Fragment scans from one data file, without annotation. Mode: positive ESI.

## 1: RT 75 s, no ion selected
mz: [441.7, 701.8, 703.5, 703.8, 704.4, 744.6, 758.3, 758.8, 759.4, 759.7, 759.9, 760.3, 760.5, 760.7, 760.9, 761.9, 782.1, 782.3, 782.8, 783.1, 783.8, 784.3, 784.8, 785.6, 786.9, 810.4, 813.2, 813.9]
RelativeIntensity: [29, 29, 29, 43, 29, 57, 86, 71, 86, 43, 71, 57, 100, 100, 29, 43, 29, 57, 29, 29, 29, 43, 43, 43, 43, 57, 57, 43]

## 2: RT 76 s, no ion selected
mz: [612.5, 702.2, 703.3, 703.6, 703.8, 729.3, 734.7, 734.8, 735.0, 756.7, 758.0, 758.3, 758.6, 758.8, 759.6, 759.8, 760.1, 760.5, 761.0, 780.3, 780.8, 782.5, 786.3, 786.9, 789.6, 806.1, 810.5, 815.9]
RelativeIntensity: [43, 43, 43, 57, 29, 29, 29, 86, 43, 29, 29, 71, 100, 57, 57, 29, 57, 86, 29, 57, 43, 43, 43, 100, 43, 57, 43, 57]

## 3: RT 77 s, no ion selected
mz: [701.3, 702.3, 703.3, 703.5, 706.9, 733.3, 734.7, 736.5, 746.5, 746.7, 758.0, 758.2, 758.5, 758.7, 758.9, 759.2, 759.9, 760.5, 760.9, 761.4, 761.7, 762.7, 766.3, 767.6, 786.2, 786.6, 787.8, 806.1]
RelativeIntensity: [20, 30, 30, 20, 20, 30, 20, 20, 20, 30, 70, 30, 100, 70, 40, 30, 70, 60, 40, 30, 20, 30, 20, 20, 60, 40, 30, 30]

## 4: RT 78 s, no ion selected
mz: [524.3, 676.7, 701.4, 703.4, 703.6, 705.7, 727.6, 729.7, 744.4, 758.3, 758.5, 758.7, 759.0, 759.4, 759.9, 760.3, 760.8, 761.6, 761.8, 782.4, 782.7, 786.8, 806.3, 806.5, 806.9, 813.4, 814.5, 836.5]
RelativeIntensity: [38, 25, 50, 50, 75, 38, 25, 25, 38, 25, 62, 75, 25, 62, 62, 88, 62, 38, 38, 62, 100, 38, 75, 50, 62, 50, 38, 50]

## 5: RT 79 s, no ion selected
mz: [675.8, 703.6, 704.8, 705.4, 733.6, 734.6, 758.5, 758.9, 759.3, 760.0, 760.2, 760.8, 761.0, 761.6, 761.8, 768.8, 781.0, 782.6, 785.5, 786.6, 787.5, 788.8, 789.3, 806.5, 813.7, 814.0, 834.3, 834.5]
RelativeIntensity: [29, 43, 29, 29, 29, 43, 100, 86, 29, 57, 43, 57, 29, 100, 29, 29, 29, 100, 43, 100, 43, 43, 43, 57, 43, 43, 43, 43]

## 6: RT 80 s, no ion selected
mz: [496.0, 524.5, 575.4, 703.3, 703.6, 703.9, 731.4, 734.2, 758.3, 758.7, 759.6, 760.5, 760.7, 760.9, 761.1, 761.4, 770.2, 780.6, 782.3, 782.5, 786.2, 786.7, 787.2, 787.7, 810.4, 812.8, 813.8, 819.1]
RelativeIntensity: [29, 57, 43, 29, 43, 43, 29, 43, 29, 100, 29, 71, 29, 86, 29, 29, 43, 29, 29, 43, 43, 57, 43, 57, 57, 43, 71, 43]

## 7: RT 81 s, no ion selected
mz: [565.5, 583.4, 608.3, 655.8, 705.8, 734.9, 735.7, 758.0, 758.6, 759.0, 759.5, 759.8, 760.6, 760.8, 761.0, 761.2, 761.6, 775.7, 782.1, 782.6, 784.3, 786.1, 786.5, 786.6, 806.7, 811.4, 813.5, 814.0]
RelativeIntensity: [22, 33, 22, 22, 22, 22, 33, 44, 67, 22, 22, 44, 100, 33, 33, 22, 44, 33, 22, 33, 22, 33, 67, 56, 44, 44, 33, 44]

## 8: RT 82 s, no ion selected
mz: [674.6, 703.3, 704.4, 731.5, 758.3, 758.6, 759.0, 759.2, 759.9, 760.4, 760.6, 761.3, 761.6, 762.5, 762.8, 769.8, 773.4, 782.2, 783.0, 783.3, 785.7, 786.1, 786.3, 806.6, 806.8, 807.9, 809.4, 832.4]
RelativeIntensity: [25, 25, 38, 25, 25, 100, 25, 25, 50, 75, 88, 50, 38, 38, 25, 50, 25, 25, 25, 38, 25, 50, 25, 38, 62, 38, 38, 38]

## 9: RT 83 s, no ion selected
mz: [675.4, 703.6, 715.5, 729.5, 734.3, 734.7, 736.7, 758.2, 758.4, 758.6, 758.9, 759.6, 759.9, 760.6, 761.0, 774.4, 782.2, 782.4, 783.7, 784.5, 787.3, 787.8, 788.7, 798.7, 806.6, 808.4, 811.3, 834.3]
RelativeIntensity: [40, 40, 60, 60, 60, 40, 40, 40, 60, 100, 60, 40, 40, 100, 40, 40, 40, 60, 40, 60, 40, 40, 40, 40, 40, 60, 40, 60]

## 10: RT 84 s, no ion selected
mz: [446.2, 564.5, 581.7, 703.5, 703.9, 704.6, 742.7, 746.4, 758.4, 758.6, 759.0, 759.4, 760.3, 760.5, 760.7, 768.4, 782.4, 782.6, 782.9, 783.7, 785.4, 786.5, 809.8, 810.3, 812.0, 812.5, 834.4, 880.5]
RelativeIntensity: [25, 12, 12, 25, 50, 25, 38, 25, 25, 100, 38, 88, 50, 38, 50, 25, 50, 38, 25, 50, 38, 38, 25, 25, 25, 25, 25, 25]

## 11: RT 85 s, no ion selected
mz: [690.8, 701.5, 703.2, 703.4, 704.5, 704.8, 705.5, 758.4, 758.8, 759.4, 760.2, 760.5, 760.9, 761.4, 770.9, 782.4, 784.4, 786.5, 786.8, 788.2, 806.5, 809.2, 810.8, 811.3, 811.8, 813.7, 814.5, 834.9]
RelativeIntensity: [25, 25, 50, 25, 25, 38, 25, 38, 100, 50, 25, 38, 25, 25, 38, 25, 25, 25, 25, 25, 38, 38, 38, 38, 50, 50, 50, 38]

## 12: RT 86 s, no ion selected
mz: [524.4, 701.5, 704.4, 704.6, 720.6, 758.6, 759.0, 759.5, 760.7, 782.8, 783.0, 784.3, 784.9, 787.0, 787.5, 787.8, 788.0, 788.6, 792.6, 796.7, 801.0, 801.8, 802.4, 806.6, 830.8, 835.2, 836.3, 864.7]
RelativeIntensity: [40, 60, 60, 80, 40, 40, 40, 40, 100, 40, 60, 80, 40, 40, 60, 40, 60, 40, 40, 60, 40, 40, 60, 40, 40, 40, 40, 40]

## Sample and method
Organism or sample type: Homo sapiens
Acquired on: ABI Sciex 5500 QTrap
Study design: Targeted metabolomics of serum from sepsis patients with direct (pulmonary) or indirect (extrapulmonary) ARDS and from non-ARDS healthy controls. The aim is to find metabolites that separate ARDS from controls and direct from indirect ARDS.
Preparation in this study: Serum (50 µL) spiked with internal standards, chloroform/water liquid-liquid extraction, organic phase dried and reconstituted in methanol; LC-MS/MS MRM on ABI Sciex 5500 QTrap.
Clinical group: sepsis-induced direct ARDS
Material: serum
Sample: factor: pARDS
Project: Targeted metabolomics for ARDS
